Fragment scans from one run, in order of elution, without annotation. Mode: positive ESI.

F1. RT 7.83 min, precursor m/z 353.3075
mz <- c(288.915, 181.050, 148.116, 169.125, 223.174, 251.224, 329.179, 337.204, 310.179, 212.201)
rel <- c(100, 75, 68, 66, 65, 64, 64, 64, 60, 58)

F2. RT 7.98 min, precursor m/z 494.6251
mz <- c(288.917, 137.061, 369.837, 248.114, 322.912, 284.169, 197.086, 455.313, 204.938, 310.919)
rel <- c(100, 54, 54, 51, 50, 48, 45, 45, 44, 41)

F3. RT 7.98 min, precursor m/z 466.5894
mz <- c(194.935, 292.169, 464.822, 302.142, 259.166, 387.250, 418.080, 151.108, 428.332, 132.053)
rel <- c(100, 95, 88, 85, 82, 80, 72, 70, 70, 68)

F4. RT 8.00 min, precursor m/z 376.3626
mz <- c(354.139, 303.236, 374.245, 248.195, 342.233, 337.065, 215.958, 312.177, 362.033, 366.222)
rel <- c(100, 91, 89, 88, 84, 82, 80, 79, 77, 77)

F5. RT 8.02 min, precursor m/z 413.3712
mz <- c(376.319, 399.323, 245.152, 371.326, 381.316, 207.206, 375.397, 160.094, 353.317, 220.937)
rel <- c(100, 84, 70, 52, 46, 45, 43, 41, 40, 37)

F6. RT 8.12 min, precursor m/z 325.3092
mz <- c(251.962, 124.014, 232.923, 213.967, 287.307, 307.273, 267.162, 278.019, 122.106, 293.176)
rel <- c(100, 95, 93, 86, 86, 86, 84, 76, 74, 74)

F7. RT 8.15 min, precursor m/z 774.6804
mz <- c(421.254, 376.315, 422.258, 423.264, 377.320, 154.055, 158.962, 494.589, 420.780, 198.193)
rel <- c(100, 59, 26, 13, 12, 10, 6, 6, 6, 6)

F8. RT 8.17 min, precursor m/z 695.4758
mz <- c(288.921, 492.876, 692.462, 693.485, 303.970, 691.477, 692.409, 637.245, 472.209, 206.027)
rel <- c(100, 85, 85, 79, 75, 75, 74, 72, 71, 69)

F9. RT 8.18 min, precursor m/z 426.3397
mz <- c(423.268, 103.951, 179.110, 255.105, 210.040, 306.934, 135.125, 314.240, 373.089, 220.930)
rel <- c(100, 78, 74, 73, 66, 56, 55, 55, 55, 53)

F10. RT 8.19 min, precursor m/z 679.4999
mz <- c(158.960, 376.316, 677.457, 676.415, 329.178, 471.128, 157.063, 235.078, 302.882, 672.414)
rel <- c(100, 97, 90, 89, 72, 64, 63, 63, 63, 63)

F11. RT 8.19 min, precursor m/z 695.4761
mz <- c(692.452, 376.315, 329.861, 483.813, 335.170, 269.849, 289.924, 596.719, 473.395, 693.499)
rel <- c(100, 68, 60, 59, 55, 54, 54, 52, 49, 48)

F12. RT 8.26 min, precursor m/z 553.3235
mz <- c(505.222, 518.885, 420.807, 355.200, 226.948, 489.285, 219.093, 312.128, 518.808, 550.368)
rel <- c(100, 95, 88, 80, 75, 75, 72, 72, 72, 72)

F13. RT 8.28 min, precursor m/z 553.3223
mz <- c(419.177, 482.737, 358.138, 288.926, 521.766, 544.155, 161.095, 278.895, 356.903, 362.926)
rel <- c(100, 95, 91, 90, 86, 86, 84, 81, 79, 79)

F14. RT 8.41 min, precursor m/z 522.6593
mz <- c(445.892, 438.195, 479.360, 369.883, 388.202, 157.099, 455.299, 334.141, 336.842, 520.283)
rel <- c(100, 85, 78, 75, 75, 70, 67, 65, 65, 62)

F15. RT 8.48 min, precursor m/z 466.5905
mz <- c(226.947, 353.270, 243.290, 156.100, 337.280, 185.997, 448.709, 110.841, 128.956, 244.975)
rel <- c(100, 69, 66, 65, 64, 61, 58, 57, 57, 57)

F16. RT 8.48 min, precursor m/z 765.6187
mz <- c(335.215, 337.225, 336.220, 226.950, 492.869, 307.862, 305.725, 492.900, 434.249, 420.858)
rel <- c(100, 16, 15, 12, 8, 6, 5, 5, 5, 5)

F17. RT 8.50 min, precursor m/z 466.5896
mz <- c(423.193, 232.101, 428.779, 353.674, 439.103, 421.688, 243.284, 288.918, 354.318, 443.191)
rel <- c(100, 72, 72, 71, 70, 66, 65, 65, 65, 62)

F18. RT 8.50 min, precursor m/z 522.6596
mz <- c(520.306, 520.208, 474.836, 368.693, 207.066, 313.200, 520.573, 519.342, 270.314, 519.805)
rel <- c(100, 65, 61, 60, 59, 58, 58, 56, 52, 52)

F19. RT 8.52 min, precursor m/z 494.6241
mz <- c(288.920, 226.952, 453.298, 454.300, 264.133, 372.202, 435.478, 447.810, 155.094, 222.977)
rel <- c(100, 79, 63, 54, 50, 48, 46, 46, 45, 45)

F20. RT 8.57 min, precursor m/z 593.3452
mz <- c(590.366, 591.377, 534.258, 533.256, 460.225, 226.966, 495.574, 461.248, 174.932, 384.809)
rel <- c(100, 56, 36, 34, 20, 19, 18, 17, 17, 17)

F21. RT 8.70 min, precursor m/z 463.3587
mz <- c(421.306, 440.331, 422.307, 439.313, 351.250, 109.072, 401.996, 461.152, 414.781, 408.426)
rel <- c(100, 19, 18, 16, 13, 12, 12, 12, 11, 11)

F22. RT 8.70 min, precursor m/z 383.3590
mz <- c(331.216, 295.191, 313.209, 240.838, 295.882, 227.176, 185.081, 191.055, 377.234, 255.208)
rel <- c(100, 85, 84, 73, 72, 70, 67, 65, 65, 58)

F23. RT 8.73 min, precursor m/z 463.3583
mz <- c(421.303, 461.323, 316.846, 262.915, 294.722, 397.738, 422.319, 399.148, 225.069, 244.973)
rel <- c(100, 38, 37, 36, 36, 36, 35, 33, 31, 30)

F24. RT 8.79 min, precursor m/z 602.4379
mz <- c(246.147, 275.144, 543.346, 292.155, 274.142, 431.232, 228.131, 151.076, 522.414, 577.374)
rel <- c(100, 70, 55, 54, 53, 53, 49, 47, 47, 46)

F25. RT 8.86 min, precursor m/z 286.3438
mz <- c(284.294, 220.931, 187.932, 279.075, 243.108, 128.829, 153.927, 268.919, 225.248, 226.064)
rel <- c(100, 13, 6, 6, 6, 6, 6, 6, 6, 6)

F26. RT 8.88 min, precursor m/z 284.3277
mz <- c(268.295, 265.253, 97.106, 227.083, 248.242, 187.085, 153.929, 95.122, 89.111, 107.079)
rel <- c(100, 91, 80, 75, 74, 72, 68, 66, 63, 63)

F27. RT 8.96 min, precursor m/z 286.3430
mz <- c(284.292, 127.130, 277.857, 134.115, 158.973, 268.322, 77.891, 284.119, 240.135, 99.014)
rel <- c(100, 10, 9, 9, 8, 8, 8, 8, 8, 7)

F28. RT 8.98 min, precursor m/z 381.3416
mz <- c(163.120, 314.837, 379.247, 120.987, 165.997, 329.193, 114.017, 129.071, 367.739, 332.241)
rel <- c(100, 76, 55, 53, 50, 50, 50, 50, 48, 47)

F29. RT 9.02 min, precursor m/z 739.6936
mz <- c(381.296, 382.293, 226.954, 227.071, 231.837, 196.017, 324.831, 488.026, 358.813, 388.213)
rel <- c(100, 26, 9, 6, 6, 5, 5, 5, 5, 5)

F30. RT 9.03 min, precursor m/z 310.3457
mz <- c(293.282, 275.274, 294.286, 121.099, 163.151, 165.166, 142.132, 149.138, 111.116, 128.112)
rel <- c(100, 41, 37, 26, 15, 15, 15, 13, 13, 13)

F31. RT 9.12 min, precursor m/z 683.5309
mz <- c(355.182, 429.226, 502.316, 598.374, 156.099, 680.422, 204.117, 374.195, 137.996, 597.355)
rel <- c(100, 100, 100, 99, 93, 92, 80, 72, 70, 62)

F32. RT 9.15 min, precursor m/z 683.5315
mz <- c(665.432, 429.227, 264.279, 374.206, 111.043, 253.095, 546.816, 355.182, 347.133, 158.960)
rel <- c(100, 97, 86, 82, 75, 75, 74, 73, 70, 68)

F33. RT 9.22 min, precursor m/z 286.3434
mz <- c(284.290, 220.934, 259.197, 247.011, 95.083, 202.003, 106.085, 181.905, 268.299, 247.205)
rel <- c(100, 37, 21, 21, 19, 19, 18, 17, 17, 16)

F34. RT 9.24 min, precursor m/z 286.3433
mz <- c(284.291, 220.931, 230.243, 269.072, 147.915, 190.170, 233.942, 169.198, 226.909, 262.779)
rel <- c(100, 36, 36, 32, 29, 29, 28, 24, 23, 22)

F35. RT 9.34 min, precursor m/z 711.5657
mz <- c(709.464, 709.395, 226.951, 708.393, 707.390, 431.250, 527.326, 352.892, 444.864, 230.031)
rel <- c(100, 30, 28, 25, 17, 13, 12, 11, 11, 9)

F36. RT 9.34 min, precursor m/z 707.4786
mz <- c(347.187, 494.562, 466.532, 561.582, 286.147, 460.331, 44.940, 339.290, 345.143, 489.328)
rel <- c(100, 76, 74, 61, 54, 54, 52, 50, 50, 50)

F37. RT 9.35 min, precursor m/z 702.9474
mz <- c(226.949, 701.430, 430.911, 699.487, 384.461, 391.254, 363.271, 311.280, 362.946, 387.202)
rel <- c(100, 72, 57, 45, 44, 41, 41, 40, 39, 37)

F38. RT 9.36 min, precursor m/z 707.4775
mz <- c(467.532, 705.477, 707.470, 431.272, 226.950, 486.334, 704.438, 703.477, 505.274, 220.931)
rel <- c(100, 95, 94, 89, 86, 69, 69, 65, 64, 60)

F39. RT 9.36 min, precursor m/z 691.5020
mz <- c(688.485, 687.467, 486.877, 689.478, 575.667, 441.199, 301.128, 625.842, 134.996, 352.888)
rel <- c(100, 82, 76, 72, 55, 45, 44, 44, 40, 40)

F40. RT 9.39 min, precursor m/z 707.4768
mz <- c(226.952, 704.416, 705.467, 440.142, 364.172, 602.753, 431.293, 466.526, 524.603, 575.448)
rel <- c(100, 51, 50, 35, 35, 35, 33, 33, 33, 33)

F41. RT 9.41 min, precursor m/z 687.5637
mz <- c(685.462, 375.214, 226.953, 409.303, 682.438, 374.195, 645.401, 193.996, 682.984, 200.117)
rel <- c(100, 25, 16, 13, 12, 11, 11, 11, 10, 10)

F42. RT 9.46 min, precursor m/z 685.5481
mz <- c(429.229, 475.344, 503.330, 211.054, 375.215, 683.436, 226.952, 355.181, 239.090, 321.134)
rel <- c(100, 84, 82, 66, 61, 50, 49, 49, 49, 47)

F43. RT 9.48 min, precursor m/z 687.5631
mz <- c(685.464, 373.190, 407.271, 357.203, 198.047, 503.336, 225.071, 553.389, 549.336, 430.230)
rel <- c(100, 7, 7, 5, 5, 5, 4, 4, 4, 4)

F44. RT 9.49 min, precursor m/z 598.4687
mz <- c(237.143, 369.233, 596.405, 226.955, 560.881, 595.948, 466.871, 341.335, 312.326, 420.876)
rel <- c(100, 100, 94, 92, 90, 90, 88, 86, 82, 82)

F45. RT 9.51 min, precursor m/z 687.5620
mz <- c(685.464, 226.952, 429.218, 503.335, 504.336, 375.201, 475.338, 545.370, 385.177, 414.883)
rel <- c(100, 22, 17, 15, 15, 15, 13, 11, 10, 10)

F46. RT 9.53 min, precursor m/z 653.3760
mz <- c(549.280, 566.294, 567.288, 503.247, 551.261, 422.249, 522.294, 565.274, 466.246, 451.214)
rel <- c(100, 96, 77, 72, 65, 62, 56, 55, 50, 50)

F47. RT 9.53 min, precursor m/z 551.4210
mz <- c(549.340, 207.064, 225.071, 167.070, 491.330, 179.065, 189.140, 123.083, 218.160, 220.926)
rel <- c(100, 34, 20, 20, 18, 16, 14, 14, 13, 13)

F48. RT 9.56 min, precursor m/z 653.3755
mz <- c(566.285, 549.284, 565.282, 503.248, 593.271, 422.247, 521.286, 550.290, 522.294, 450.276)
rel <- c(100, 98, 97, 90, 89, 87, 73, 63, 63, 60)

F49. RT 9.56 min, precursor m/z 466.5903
mz <- c(463.299, 464.307, 242.279, 104.082, 341.277, 464.364, 242.308, 270.316, 459.739, 226.768)
rel <- c(100, 84, 31, 18, 18, 18, 17, 17, 17, 16)

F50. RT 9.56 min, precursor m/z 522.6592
mz <- c(270.315, 239.173, 320.862, 486.933, 464.775, 254.876, 388.850, 519.412, 252.881, 485.362)
rel <- c(100, 55, 50, 39, 38, 35, 35, 35, 34, 34)

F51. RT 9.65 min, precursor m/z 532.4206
mz <- c(521.361, 530.531, 430.809, 530.362, 529.379, 197.224, 521.861, 158.962, 276.152, 529.873)
rel <- c(100, 70, 68, 63, 55, 54, 54, 53, 53, 53)

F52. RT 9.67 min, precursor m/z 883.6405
mz <- c(226.953, 881.599, 625.849, 633.405, 629.469, 881.984, 495.574, 365.316, 812.085, 877.757)
rel <- c(100, 89, 83, 75, 69, 67, 63, 61, 61, 61)

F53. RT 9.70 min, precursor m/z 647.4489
mz <- c(226.952, 645.477, 518.110, 371.220, 362.859, 331.886, 441.279, 376.879, 158.967, 383.374)
rel <- c(100, 39, 29, 27, 25, 24, 24, 24, 23, 23)

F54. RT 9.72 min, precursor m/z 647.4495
mz <- c(645.406, 226.952, 256.966, 525.867, 645.461, 514.889, 644.427, 356.220, 314.286, 243.943)
rel <- c(100, 56, 52, 52, 48, 44, 43, 42, 40, 39)

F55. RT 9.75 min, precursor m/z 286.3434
mz <- c(124.116, 167.145, 284.288, 178.121, 268.288, 283.267, 226.256, 149.137, 91.049, 265.882)
rel <- c(100, 100, 93, 92, 92, 88, 86, 83, 81, 78)

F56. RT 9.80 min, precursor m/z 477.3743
mz <- c(153.053, 365.187, 174.107, 240.156, 433.836, 154.063, 391.850, 147.086, 267.286, 475.322)
rel <- c(100, 54, 50, 47, 47, 44, 44, 43, 42, 42)

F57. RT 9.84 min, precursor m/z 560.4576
mz <- c(558.373, 197.080, 179.070, 288.922, 192.141, 234.018, 399.339, 340.332, 131.840, 151.083)
rel <- c(100, 26, 15, 14, 12, 11, 10, 10, 10, 10)

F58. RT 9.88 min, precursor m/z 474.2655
mz <- c(153.055, 358.311, 202.971, 472.318, 472.521, 472.491, 260.776, 275.863, 200.953, 359.311)
rel <- c(100, 71, 50, 50, 49, 43, 40, 39, 38, 38)

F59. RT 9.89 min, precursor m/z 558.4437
mz <- c(288.922, 226.952, 446.252, 236.138, 107.969, 289.924, 292.869, 525.311, 554.961, 162.934)
rel <- c(100, 75, 55, 45, 42, 42, 42, 42, 41, 40)

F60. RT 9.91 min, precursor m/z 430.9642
mz <- c(226.950, 158.965, 429.272, 429.319, 376.723, 320.869, 360.235, 295.885, 404.942, 228.949)
rel <- c(100, 12, 10, 8, 7, 6, 6, 6, 6, 6)

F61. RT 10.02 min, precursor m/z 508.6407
mz <- c(489.830, 340.937, 135.049, 158.955, 195.056, 306.907, 304.897, 413.270, 492.553, 253.810)
rel <- c(100, 88, 76, 76, 76, 75, 73, 71, 71, 70)

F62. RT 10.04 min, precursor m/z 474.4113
mz <- c(305.127, 153.051, 417.256, 361.192, 306.132, 418.264, 249.066, 268.853, 413.275, 472.337)
rel <- c(100, 83, 73, 70, 54, 42, 42, 32, 30, 26)

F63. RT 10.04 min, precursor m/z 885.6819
mz <- c(495.299, 494.564, 496.300, 413.264, 495.567, 414.265, 496.571, 497.305, 301.137)
rel <- c(100, 82, 36, 35, 32, 14, 11, 8, 5)

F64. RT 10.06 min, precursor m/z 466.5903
mz <- c(242.287, 391.281, 448.424, 215.181, 210.115, 243.283, 125.134, 158.965, 462.162, 401.203)
rel <- c(100, 71, 59, 53, 50, 48, 47, 47, 47, 46)

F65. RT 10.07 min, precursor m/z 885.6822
mz <- c(494.565, 495.570, 495.298, 496.300, 496.571, 413.268, 226.951, 492.547, 362.920, 414.269)
rel <- c(100, 33, 25, 11, 11, 9, 4, 4, 4, 3)

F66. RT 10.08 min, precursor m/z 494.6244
mz <- c(242.279, 492.552, 158.966, 413.266, 226.951, 360.326, 313.131, 487.408, 182.996, 460.833)
rel <- c(100, 57, 52, 38, 35, 29, 28, 28, 25, 25)

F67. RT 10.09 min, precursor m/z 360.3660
mz <- c(158.964, 226.955, 358.336, 227.026, 212.028, 106.145, 162.973, 357.816, 211.133, 190.924)
rel <- c(100, 75, 50, 48, 43, 42, 41, 41, 39, 37)

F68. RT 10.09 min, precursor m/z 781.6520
mz <- c(413.265, 391.282, 414.270, 392.286, 301.140, 415.273, 393.277)
rel <- c(100, 74, 27, 18, 9, 4, 3)

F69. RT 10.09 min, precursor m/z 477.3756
mz <- c(474.353, 475.360, 413.265, 365.204, 171.062, 153.051, 305.175, 420.885, 138.073, 474.814)
rel <- c(100, 85, 60, 30, 27, 26, 25, 21, 20, 19)

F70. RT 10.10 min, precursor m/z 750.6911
mz <- c(413.265, 414.269, 301.142, 415.273, 158.963, 171.003, 226.946, 710.390)
rel <- c(100, 35, 11, 6, 4, 4, 3, 3)

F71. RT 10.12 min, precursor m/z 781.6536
mz <- c(413.264, 391.281, 392.283, 414.269, 415.269, 301.138, 279.155, 189.007)
rel <- c(100, 74, 23, 23, 6, 5, 4, 3)

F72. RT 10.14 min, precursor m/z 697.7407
mz <- c(360.322, 361.322, 362.326, 158.963, 226.948, 430.914, 361.381, 498.915, 305.158, 362.929)
rel <- c(100, 37, 12, 9, 6, 6, 5, 5, 4, 4)

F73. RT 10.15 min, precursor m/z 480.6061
mz <- c(478.317, 477.317, 413.264, 414.274, 365.193, 404.108, 99.059, 226.945, 396.249, 243.302)
rel <- c(100, 90, 59, 59, 33, 30, 27, 27, 27, 26)

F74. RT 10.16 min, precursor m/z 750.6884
mz <- c(413.263, 414.267, 709.383, 360.318, 710.358, 711.378, 226.952, 392.171, 391.274, 303.145)
rel <- c(100, 26, 11, 6, 6, 5, 5, 5, 5, 5)

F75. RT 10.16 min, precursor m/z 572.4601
mz <- c(248.125, 512.364, 400.244, 235.128, 460.261, 202.124, 266.139, 230.155, 569.409, 175.120)
rel <- c(100, 68, 59, 56, 52, 31, 25, 24, 22, 22)

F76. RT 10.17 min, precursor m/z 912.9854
mz <- c(522.595, 523.597, 524.604, 391.274, 226.949, 572.381, 573.388, 259.171, 591.253, 658.433)
rel <- c(100, 64, 29, 22, 18, 16, 16, 15, 14, 12)

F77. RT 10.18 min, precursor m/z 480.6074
mz <- c(478.316, 477.317, 413.260, 148.113, 414.263, 412.223, 200.204, 205.083, 243.284, 223.096)
rel <- c(100, 96, 53, 28, 25, 21, 20, 20, 20, 19)

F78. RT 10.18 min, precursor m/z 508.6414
mz <- c(471.797, 214.223, 374.879, 127.143, 378.967, 178.972, 172.974, 145.103, 399.879, 256.299)
rel <- c(100, 98, 95, 93, 90, 86, 84, 81, 79, 78)

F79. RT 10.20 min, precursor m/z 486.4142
mz <- c(185.081, 445.247, 172.106, 227.205, 216.925, 175.140, 352.796, 483.543, 329.005, 391.272)
rel <- c(100, 92, 87, 85, 84, 82, 82, 82, 79, 79)

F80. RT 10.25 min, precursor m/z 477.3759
mz <- c(475.345, 222.112, 148.104, 474.356, 351.712, 120.081, 474.459, 475.465, 365.247, 134.091)
rel <- c(100, 98, 84, 61, 55, 52, 52, 50, 46, 45)

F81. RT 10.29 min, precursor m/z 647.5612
mz <- c(226.951, 335.178, 442.862, 335.224, 313.278, 644.405, 391.241, 430.909, 633.681, 317.205)
rel <- c(100, 67, 66, 53, 49, 43, 42, 40, 39, 34)

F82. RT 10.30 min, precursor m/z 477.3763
mz <- c(475.477, 475.332, 474.354, 413.272, 289.085, 256.290, 308.740, 140.068, 475.407, 339.672)
rel <- c(100, 77, 71, 66, 44, 35, 35, 34, 34, 32)

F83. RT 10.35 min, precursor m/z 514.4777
mz <- c(242.926, 226.947, 512.316, 203.905, 444.874, 285.815, 472.335, 252.876, 364.285, 287.797)
rel <- c(100, 85, 66, 62, 60, 55, 54, 52, 52, 51)

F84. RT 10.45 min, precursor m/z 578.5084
mz <- c(226.948, 576.384, 576.612, 576.418, 442.325, 287.146, 421.325, 119.965, 158.973, 199.092)
rel <- c(100, 92, 74, 68, 57, 55, 52, 49, 49, 49)

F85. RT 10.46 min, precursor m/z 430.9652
mz <- c(226.950, 320.863, 362.926, 158.963, 428.241, 429.383, 184.894, 428.307, 320.809, 294.938)
rel <- c(100, 16, 14, 12, 9, 9, 9, 8, 8, 8)

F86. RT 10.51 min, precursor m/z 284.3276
mz <- c(134.022, 266.286, 227.974, 98.095, 218.916, 183.883, 233.908, 241.874, 260.015, 263.885)
rel <- c(100, 98, 92, 88, 84, 82, 82, 82, 82, 82)

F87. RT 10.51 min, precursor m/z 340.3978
mz <- c(338.339, 303.302, 338.376, 322.314, 91.085, 268.270, 321.312, 47.077, 151.144, 220.958)
rel <- c(100, 35, 31, 28, 27, 26, 24, 23, 21, 21)

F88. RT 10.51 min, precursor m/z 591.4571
mz <- c(589.438, 589.400, 388.849, 524.815, 320.858, 479.259, 226.951, 437.765, 456.840, 353.160)
rel <- c(100, 41, 22, 22, 18, 17, 17, 16, 16, 14)

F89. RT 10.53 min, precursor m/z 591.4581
mz <- c(589.439, 589.400, 252.876, 184.886, 480.263, 588.423, 249.161, 362.914, 430.902, 320.859)
rel <- c(100, 40, 37, 23, 23, 20, 19, 19, 19, 18)

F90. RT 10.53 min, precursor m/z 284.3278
mz <- c(261.889, 201.194, 243.884, 161.879, 197.155, 212.880, 219.850, 213.894, 273.158, 245.873)
rel <- c(100, 98, 91, 85, 80, 80, 78, 74, 68, 65)

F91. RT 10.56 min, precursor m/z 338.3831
mz <- c(198.183, 321.313, 303.306, 98.109, 252.871, 134.998, 174.157, 321.371, 328.983, 149.127)
rel <- c(100, 90, 64, 59, 44, 42, 42, 41, 41, 40)

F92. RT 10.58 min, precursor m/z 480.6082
mz <- c(256.300, 381.299, 478.893, 445.780, 337.247, 436.829, 242.285, 347.262, 158.960, 185.883)
rel <- c(100, 90, 72, 63, 60, 57, 54, 54, 53, 53)

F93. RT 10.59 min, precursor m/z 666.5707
mz <- c(663.469, 362.922, 158.961, 226.950, 184.886, 662.711, 294.944, 362.888, 580.779, 482.794)
rel <- c(100, 96, 84, 83, 76, 65, 63, 61, 54, 53)

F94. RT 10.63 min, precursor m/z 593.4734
mz <- c(591.386, 213.074, 167.069, 367.137, 590.448, 480.270, 195.062, 534.383, 531.355, 388.854)
rel <- c(100, 49, 27, 23, 20, 19, 17, 17, 16, 15)

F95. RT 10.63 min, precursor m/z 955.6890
mz <- c(226.948, 566.919, 378.278, 413.213, 765.311, 629.234, 932.123, 634.400, 950.281, 952.823)
rel <- c(100, 42, 40, 39, 39, 37, 37, 36, 36, 36)

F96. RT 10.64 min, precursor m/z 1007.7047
mz <- c(939.596, 940.601, 941.607, 942.589)
rel <- c(100, 44, 20, 3)

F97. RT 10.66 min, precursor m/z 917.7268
mz <- c(415.173, 471.237, 749.423, 527.300, 750.426, 693.364, 472.237, 416.175, 694.366, 528.298)
rel <- c(100, 94, 86, 76, 52, 47, 37, 32, 30, 30)

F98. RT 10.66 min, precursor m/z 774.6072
mz <- c(772.499, 714.487, 334.164, 295.114, 542.356, 522.594, 226.952, 337.128, 603.374, 717.459)
rel <- c(100, 56, 41, 31, 26, 23, 23, 21, 21, 21)

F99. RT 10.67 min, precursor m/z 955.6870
mz <- c(675.421, 725.345, 439.503, 270.150, 886.621, 234.145, 589.936, 876.599, 877.294, 452.482)
rel <- c(100, 77, 74, 70, 68, 66, 62, 61, 58, 57)

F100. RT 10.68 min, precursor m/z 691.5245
mz <- c(251.091, 205.082, 233.081, 689.483, 688.477, 631.418, 571.400, 632.424, 252.092, 519.292)
rel <- c(100, 48, 36, 26, 25, 22, 17, 16, 16, 16)

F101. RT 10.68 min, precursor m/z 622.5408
mz <- c(340.356, 522.596, 620.893, 352.896, 436.325, 158.965, 312.303, 620.517, 336.922, 419.912)
rel <- c(100, 80, 79, 69, 67, 65, 64, 64, 58, 58)

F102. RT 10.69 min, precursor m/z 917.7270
mz <- c(749.426, 415.173, 527.297, 471.237, 693.365, 750.428, 731.407, 416.180, 219.172, 472.240)
rel <- c(100, 99, 93, 52, 50, 41, 29, 28, 27, 27)

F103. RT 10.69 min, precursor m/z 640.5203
mz <- c(580.419, 226.951, 133.985, 174.156, 422.902, 434.842, 353.202, 133.099, 284.275, 504.254)
rel <- c(100, 86, 82, 78, 78, 75, 72, 69, 69, 68)

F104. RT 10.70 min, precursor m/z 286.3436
mz <- c(284.293, 144.969, 261.901, 220.934, 232.085, 235.194, 260.098, 231.748, 260.907)
rel <- c(100, 19, 16, 16, 15, 15, 14, 13, 13)

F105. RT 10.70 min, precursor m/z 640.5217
mz <- c(226.952, 158.963, 605.477, 568.706, 355.018, 371.157, 458.854, 494.562, 573.486, 557.377)
rel <- c(100, 93, 70, 62, 58, 56, 55, 54, 54, 52)

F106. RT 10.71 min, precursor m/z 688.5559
mz <- c(251.088, 686.460, 205.083, 631.414, 223.097, 519.289, 189.089, 269.096, 632.414, 325.160)
rel <- c(100, 72, 42, 33, 29, 23, 22, 22, 21, 19)

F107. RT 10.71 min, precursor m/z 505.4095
mz <- c(502.390, 184.885, 488.258, 270.313, 236.071, 256.299, 489.754, 388.177, 487.276, 488.517)
rel <- c(100, 94, 79, 73, 71, 69, 68, 62, 56, 56)

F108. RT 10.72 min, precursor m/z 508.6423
mz <- c(487.268, 505.344, 506.571, 488.262, 487.770, 306.895, 441.299, 488.765, 158.968, 135.049)
rel <- c(100, 90, 83, 79, 78, 68, 68, 61, 60, 54)

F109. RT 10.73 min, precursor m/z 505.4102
mz <- c(502.494, 487.267, 184.888, 503.323, 487.788, 302.974, 373.211, 90.978, 185.891, 252.913)
rel <- c(100, 85, 83, 63, 59, 57, 56, 55, 55, 55)

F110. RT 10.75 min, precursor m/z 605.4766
mz <- c(493.274, 381.151, 179.065, 226.955, 603.405, 234.141, 321.125, 207.065, 197.086, 277.133)
rel <- c(100, 93, 76, 76, 74, 69, 64, 58, 52, 52)

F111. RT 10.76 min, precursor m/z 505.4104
mz <- c(320.866, 388.855, 256.261, 184.887, 161.057, 226.946, 405.755, 480.261, 284.349, 185.886)
rel <- c(100, 77, 70, 62, 61, 57, 57, 57, 56, 54)

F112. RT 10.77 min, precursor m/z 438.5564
mz <- c(371.163, 362.763, 226.941, 214.252, 99.115, 431.363, 259.024, 269.882, 306.878, 436.159)
rel <- c(100, 71, 61, 59, 54, 54, 49, 49, 49, 49)

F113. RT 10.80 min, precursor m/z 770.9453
mz <- c(226.950, 498.901, 334.163, 158.961, 714.495, 294.940, 362.919, 352.182, 566.896, 755.760)
rel <- c(100, 75, 60, 53, 49, 31, 30, 29, 29, 28)

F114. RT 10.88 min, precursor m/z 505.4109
mz <- c(320.863, 184.888, 502.498, 255.885, 503.380, 312.144, 388.848, 355.233, 393.213, 370.342)
rel <- c(100, 58, 52, 49, 47, 46, 45, 39, 39, 38)

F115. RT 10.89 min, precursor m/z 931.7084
mz <- c(226.949, 593.270, 565.239, 653.298, 503.242, 885.548, 607.255, 799.547, 608.258, 594.276)
rel <- c(100, 85, 62, 56, 51, 49, 45, 40, 34, 34)

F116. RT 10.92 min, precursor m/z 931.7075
mz <- c(565.241, 579.255, 521.255, 593.276, 653.301, 654.297, 606.245, 226.950, 886.558, 607.254)
rel <- c(100, 81, 80, 79, 75, 63, 61, 57, 51, 47)

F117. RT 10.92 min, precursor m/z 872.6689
mz <- c(593.275, 226.949, 533.252, 566.891, 594.282, 592.264, 372.184, 812.528, 595.271, 158.961)
rel <- c(100, 74, 55, 44, 42, 40, 38, 34, 32, 29)

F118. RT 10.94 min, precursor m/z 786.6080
mz <- c(346.164, 318.167, 726.486, 666.466, 300.158, 226.951, 727.502, 273.143, 728.518, 328.150)
rel <- c(100, 65, 55, 47, 46, 41, 40, 31, 31, 30)

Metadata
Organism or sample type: Cyanobacteria
Acquired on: maXis
Preparation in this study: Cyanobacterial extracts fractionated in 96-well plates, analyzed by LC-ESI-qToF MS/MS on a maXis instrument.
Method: LC-ESI-qToF MS/MS, maXis
Study: Cyanobacteria
